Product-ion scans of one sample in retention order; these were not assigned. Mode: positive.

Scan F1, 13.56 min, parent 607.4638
++ (5-20%): m/z 143.0168,173.1304,328.1378,328.1950,604.4122,604.5432,605.3328,605.5185,605.5926
+++ (20-50%): m/z 330.1854,331.1895,333.2051,605.4261
++++ (50-100%): m/z 329.1745

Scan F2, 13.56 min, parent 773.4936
+ (0-5%): m/z 127.0419,239.2410,267.0849,421.2590,438.2547,439.2321,449.2750,497.4511,510.2590,522.3219,615.4984,770.5317,770.6932,771.3947
++ (5-20%): m/z 313.2874,391.2784,423.2208,493.2631,494.2675,497.3055,513.2854,521.3112,770.5942,771.4951,771.6060
+++ (20-50%): m/z 512.2761
++++ (50-100%): m/z 511.2745,773.5009

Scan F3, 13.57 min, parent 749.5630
+ (0-5%): m/z 134.0309,146.1223,243.1281,251.1478,288.1781,339.2231,450.2723,468.2619,473.3913,495.7821,513.2714,595.5356,714.5811,715.5707,728.6106,745.5263,746.4222,747.6783
++ (5-20%): m/z 511.2744,512.2747,709.3801,711.3914,745.5737,747.4909,747.5798
++++ (50-100%): m/z 749.5701

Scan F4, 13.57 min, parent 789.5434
+ (0-5%): m/z 437.2133,505.2626,730.6411
++ (5-20%): m/z 122.1010,166.1296,268.2007,279.0891,297.0971,297.7145,360.2399,388.2261,392.2807,548.3947,562.3253,618.3972,674.4646,675.4749,678.4268,679.4241,729.5337,730.5413,731.5498,785.5726,785.6641,786.5850
+++ (20-50%): m/z 677.4240,787.5880
++++ (50-100%): m/z 789.5514

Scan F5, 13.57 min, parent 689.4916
++ (5-20%): m/z 109.1047,162.0885,226.1160,230.1985,288.2639,292.2403,304.1731,331.1892,334.3274,414.3239,464.4147,465.2485,577.3697,579.3810,580.4016,686.4963,687.3888
+++ (20-50%): m/z 687.5156,687.6004
++++ (50-100%): m/z 689.4987

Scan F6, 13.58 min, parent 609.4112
+ (0-5%): m/z 125.0745,284.2643,317.2067,332.1912,333.2007,335.2162,442.2225,499.3437,536.2579,591.5709,606.3825,606.4359,606.4789,606.5265,606.6356,606.8967,607.2698,607.3622
++ (5-20%): m/z 331.1872
+++ (20-50%): m/z 329.1755,330.1773
++++ (50-100%): m/z 607.4715,609.4158

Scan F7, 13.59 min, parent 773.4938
+ (0-5%): m/z 91.0550,112.1250,194.1340,207.1393,217.1009,297.1824,313.2762,325.1611,392.2835,393.2881,493.2592,494.2708,495.2633,510.2769,511.2016,512.0265,514.2887,519.3687,771.6082,771.8769
++ (5-20%): m/z 391.2840,497.3058,513.2780,521.3126,770.5427
+++ (20-50%): m/z 512.2751
++++ (50-100%): m/z 511.2720,773.5042

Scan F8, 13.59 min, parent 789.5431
+ (0-5%): m/z 86.0067,156.1403,219.0628,220.1415,222.0785,261.0775,263.1336,361.2377,375.1472,565.2973,617.4677,674.5623,730.5491,785.6733,786.7014,787.5020
++ (5-20%): m/z 235.0955,279.0849,360.2311,505.2816,566.2902,617.4020,677.4285,678.4425,729.5334,786.5861,787.5888
++++ (50-100%): m/z 789.5508

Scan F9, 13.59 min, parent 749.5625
+ (0-5%): m/z 746.9047
++ (5-20%): m/z 161.1190,168.0622,295.1322,468.2945,474.3858,512.2814,581.4213,709.3824,710.3853,711.3796,712.3776,721.9166,745.5931,746.5633,746.7557,747.5867,747.6307,747.7531
+++ (20-50%): m/z 511.2754,747.4886,747.5337
++++ (50-100%): m/z 749.5702

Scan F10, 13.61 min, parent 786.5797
++ (5-20%): m/z 187.0788,251.0964,261.0762,280.0871,298.0986,317.1757,353.1626,449.2044,565.2971,566.3123,773.4619,784.5672
+++ (20-50%): m/z 177.0906,189.0941,207.0993,233.0797,235.0994,297.0977,505.2757,618.4104,674.4557,677.4169,678.4254,730.5336
++++ (50-100%): m/z 279.0883,617.4022,729.5301,786.5881

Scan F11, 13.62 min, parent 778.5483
++ (5-20%): m/z 122.0983,204.1706,236.1561,245.1742,300.2065,307.1170,314.2737,325.1711,372.2202,498.3029,499.3177,523.3256,559.7577,602.8781,774.5975,775.6024,776.5085,776.5963
+++ (20-50%): m/z 497.3067,511.2636,512.2783,522.3088,774.5054,775.5129
++++ (50-100%): m/z 778.5549

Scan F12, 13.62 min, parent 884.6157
+ (0-5%): m/z 302.1742,374.1605,503.2359,516.2514,533.2451,535.2648,550.2457,590.2551,593.2697,712.4673,824.5997,870.5585,881.5981
++ (5-20%): m/z 515.2421,532.2399,536.2468,548.2488,560.2407,610.2775,869.5560
+++ (20-50%): m/z 531.2395,549.2486,559.2338,592.2625,608.2664,609.2689,884.6235
++++ (50-100%): m/z 591.2620

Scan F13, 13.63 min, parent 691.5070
+ (0-5%): m/z 122.0961,146.1167,172.1176,404.3548,410.2553,414.1938,604.4940,671.4977
++ (5-20%): m/z 134.0967,411.2887,465.2507,467.2601,468.2715,577.3804,578.3682,580.3851,581.3983,687.4697,687.5522,688.4110,688.5679,689.5831
+++ (20-50%): m/z 579.3846
++++ (50-100%): m/z 689.4996,691.5080

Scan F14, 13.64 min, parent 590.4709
++ (5-20%): m/z 130.1603,151.1085,348.2507,587.4185,587.5427,588.4109,588.5073,588.5397,588.9169
++++ (50-100%): m/z 590.4757

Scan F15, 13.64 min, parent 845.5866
++ (5-20%): m/z 146.1181,169.1748,207.1563,305.1466,458.2990,491.2167,503.2416,521.2615,531.2341,534.2698,551.2642,559.2303,564.2728,566.2870,569.2820,591.2625,623.9086,777.5481,783.5676,784.5955,802.4761,842.5576
+++ (20-50%): m/z 533.2537,565.2769,567.2949,568.2989,843.6023
++++ (50-100%): m/z 845.5937

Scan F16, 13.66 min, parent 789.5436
+ (0-5%): m/z 189.0923,233.0813,235.0951,236.1058,251.0940,262.0767,298.0993,299.1021,317.1773,353.1604,505.2795,562.3394,565.2970,618.4058,674.4654,678.4240,787.5870
++ (5-20%): m/z 207.1022,217.0885,280.0887,297.0984,617.4019,677.4229,729.5283,730.5326,786.5848
+++ (20-50%): m/z 279.0858
++++ (50-100%): m/z 789.5492

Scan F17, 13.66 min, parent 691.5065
+ (0-5%): m/z 468.2805,578.3602,688.2983,688.4387,689.1807
++ (5-20%): m/z 105.0697,130.0629,146.1185,169.0610,202.9984,280.2317,465.2350,467.2606,475.2196,577.3853,580.3853,687.6018,688.5150,688.5485,689.6169
+++ (20-50%): m/z 579.3843,689.4994
++++ (50-100%): m/z 691.5122

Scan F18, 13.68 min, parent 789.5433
+ (0-5%): m/z 143.0852,161.0965,189.0910,217.0852,235.0983,280.0915,298.1030,305.1749,505.2798,506.2849,618.4061,674.4566,675.4731,731.5303
++ (5-20%): m/z 207.1029,233.0824,251.0940,261.0789,297.0984,617.4025,677.4218,678.4248,729.5276,730.5289,786.5839,787.5904
+++ (20-50%): m/z 279.0882
++++ (50-100%): m/z 789.5507

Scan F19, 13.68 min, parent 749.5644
+ (0-5%): m/z 111.0764,122.0953,247.0903,310.1992,313.2855,331.1956,343.2253,376.2856,511.2598,512.2635,517.3326,587.4547,588.9451,693.3523,710.3907,721.5215,745.5106,745.5590,746.5480,746.5900,746.6424,747.4887
++ (5-20%): m/z 709.3861,711.3748,721.5632,747.5330,747.5870
++++ (50-100%): m/z 749.5714

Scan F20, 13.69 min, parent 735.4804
++ (5-20%): m/z 97.0998,146.1147,150.1194,216.1717,282.1592,409.2605,456.2237,456.3772,460.2800,474.3756,475.3855,493.2592,496.3562,497.3751,512.2837,513.2753,521.4029,717.6259,731.6026,732.6063
+++ (20-50%): m/z 733.5447
++++ (50-100%): m/z 511.2742,735.4856

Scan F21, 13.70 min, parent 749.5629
+ (0-5%): m/z 100.1115,105.0715,188.0541,693.3401
++ (5-20%): m/z 232.1760,283.1913,355.2032,497.3036,511.2782,572.5073,632.5814,709.3826,710.3885,711.3780,712.4006,746.5576,746.5806,747.4364,747.5125,747.7347
++++ (50-100%): m/z 749.5705

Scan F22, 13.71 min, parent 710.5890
+ (0-5%): m/z 382.3600,428.3276,446.3404
++ (5-20%): m/z 100.1105,122.0997,146.1199,203.1862,207.1087,236.1414,280.1977,283.2596,312.1538,342.3089,352.2219,435.2484,461.4146,474.3816,482.3889,500.3909,551.5017,706.5318,707.4861,707.5739,708.4883,708.5600,708.5948,708.7925
++++ (50-100%): m/z 710.5936

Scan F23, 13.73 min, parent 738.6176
+ (0-5%): m/z 724.5905
++ (5-20%): m/z 144.0981,163.1158,171.1293,179.1327,258.1992,324.2483,474.3782,499.3808,502.4566,511.3401,512.2893,540.3154,734.5912,735.5952,736.3472
+++ (20-50%): m/z 511.2719,735.4976,736.4899,736.6176
++++ (50-100%): m/z 738.6284

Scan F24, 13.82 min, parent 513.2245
++ (5-20%): m/z 124.0889,134.0991,413.3867,465.1564,469.1728,484.1971,485.1896,498.2045,510.5876,511.3074,511.3787,511.4760
++++ (50-100%): m/z 513.2311

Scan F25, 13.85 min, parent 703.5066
+ (0-5%): m/z 152.0393,325.1964,349.1349,367.1400,373.3055,385.2521,424.2741,447.3071,461.2446,462.2546,472.3654,480.2640,503.2789,593.3926,647.4695,699.5535,700.5739,701.5314,701.6245
++ (5-20%): m/z 479.2634,592.3927
+++ (20-50%): m/z 591.3862
++++ (50-100%): m/z 703.5109

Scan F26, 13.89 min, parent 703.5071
+ (0-5%): m/z 146.1142,183.0629,271.1482,335.2191,349.1237,350.8041,367.1356,368.1387,431.3600,461.2461,462.2538,472.3618,480.2592,481.2760,517.3040,535.3242,536.3259,561.4280,593.3924,647.4487,648.4577,699.4760,700.4282,701.5300
++ (5-20%): m/z 479.2608,592.3890
+++ (20-50%): m/z 591.3870
++++ (50-100%): m/z 703.5113

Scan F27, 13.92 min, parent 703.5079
+ (0-5%): m/z 147.0826,304.1528,322.1553,349.1286,367.1399,434.2893,461.2517,463.2681,480.2626,481.2705,517.3068,535.3266,593.3939,594.3960,647.4476,700.5647,701.5288
++ (5-20%): m/z 479.2637,592.3916
+++ (20-50%): m/z 591.3873
++++ (50-100%): m/z 703.5138

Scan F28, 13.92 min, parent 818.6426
+ (0-5%): m/z 158.1199,448.2271,521.3174
++ (5-20%): m/z 137.1114,234.1585,280.1583,392.2864,462.2381,464.2631,507.2726,534.2700,538.2804,550.4089,551.4228,662.5316,707.5406,813.5678,813.9101,815.6726
+++ (20-50%): m/z 537.2797,816.5775
++++ (50-100%): m/z 535.2692,536.2727,814.5688,815.5786

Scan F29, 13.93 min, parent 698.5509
++ (5-20%): m/z 105.0737,181.0904,182.0583,207.0615,239.1639,253.0710,327.1444,349.1199,405.1881,439.2683,440.2644,461.2383,474.4184,537.3904,551.3937,592.3943,607.4527,647.4647,682.5426,695.4910,695.6224,696.5577,698.5407
+++ (20-50%): m/z 163.0748,181.0506,479.2603,695.5568
++++ (50-100%): m/z 591.3881

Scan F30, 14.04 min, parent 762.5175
+ (0-5%): m/z 504.3282,504.8314,537.2524,553.3250,762.5147
++ (5-20%): m/z 98.0738,100.0747,101.0706,102.1279,111.1157,439.2037,440.2062,497.2760,503.8127,507.3321,608.3887,665.4581,725.2507,725.3730,726.3762,759.5725
+++ (20-50%): m/z 496.2653,551.3262,552.3311,607.3859,664.4544
++++ (50-100%): m/z 495.2645,663.4532

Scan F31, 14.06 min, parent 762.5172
+ (0-5%): m/z 94.0664,102.1277,292.1306,464.2581,495.3372,553.3265,609.3974,663.5522,666.4570,759.5358,759.6714,760.6310
++ (5-20%): m/z 100.0752,439.1979,440.2066,497.2749,552.3317,607.3890,608.3950,665.4577,725.3738,726.3792,762.5236
+++ (20-50%): m/z 496.2714,551.3268,664.4583
++++ (50-100%): m/z 495.2658,663.4534

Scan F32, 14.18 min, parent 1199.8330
+ (0-5%): m/z 289.1184,376.3030,499.7516,537.5499,538.2675,538.5009,863.5067
++ (5-20%): m/z 539.3933,539.7396,540.4042,541.4067,686.4437,687.4406,951.4601,1199.8414
+++ (20-50%): m/z 538.3978,685.4376
++++ (50-100%): m/z 537.3943

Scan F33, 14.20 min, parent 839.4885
+ (0-5%): m/z 374.9864,611.4651
++ (5-20%): m/z 230.9889,271.1096,311.2546,314.2840,315.2936,337.2754,353.2684,376.2779,377.2659,581.2399,583.2443,616.5146,619.5364,651.2528,657.4952,835.5395,836.4774,836.5406,836.6701
+++ (20-50%): m/z 313.2724,375.2493,614.4922,615.4976,837.4772
++++ (50-100%): m/z 613.4797,839.4909

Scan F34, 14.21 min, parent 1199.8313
+ (0-5%): m/z 608.4005
++ (5-20%): m/z 445.2048,539.3903,540.4003,607.2029,663.4474,664.4727,685.4337,686.4366,688.4233,1199.8289
+++ (20-50%): m/z 538.3981
++++ (50-100%): m/z 537.3940

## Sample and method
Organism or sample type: Cyanobacteria
MS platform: maXis
Study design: A crude extract library of field-collected marine cyanobacteria from Panama and the Red Sea, profiled by LC-MS/MS for natural product discovery. Each run is a different field collection, with no designed comparison between groups.
Preparation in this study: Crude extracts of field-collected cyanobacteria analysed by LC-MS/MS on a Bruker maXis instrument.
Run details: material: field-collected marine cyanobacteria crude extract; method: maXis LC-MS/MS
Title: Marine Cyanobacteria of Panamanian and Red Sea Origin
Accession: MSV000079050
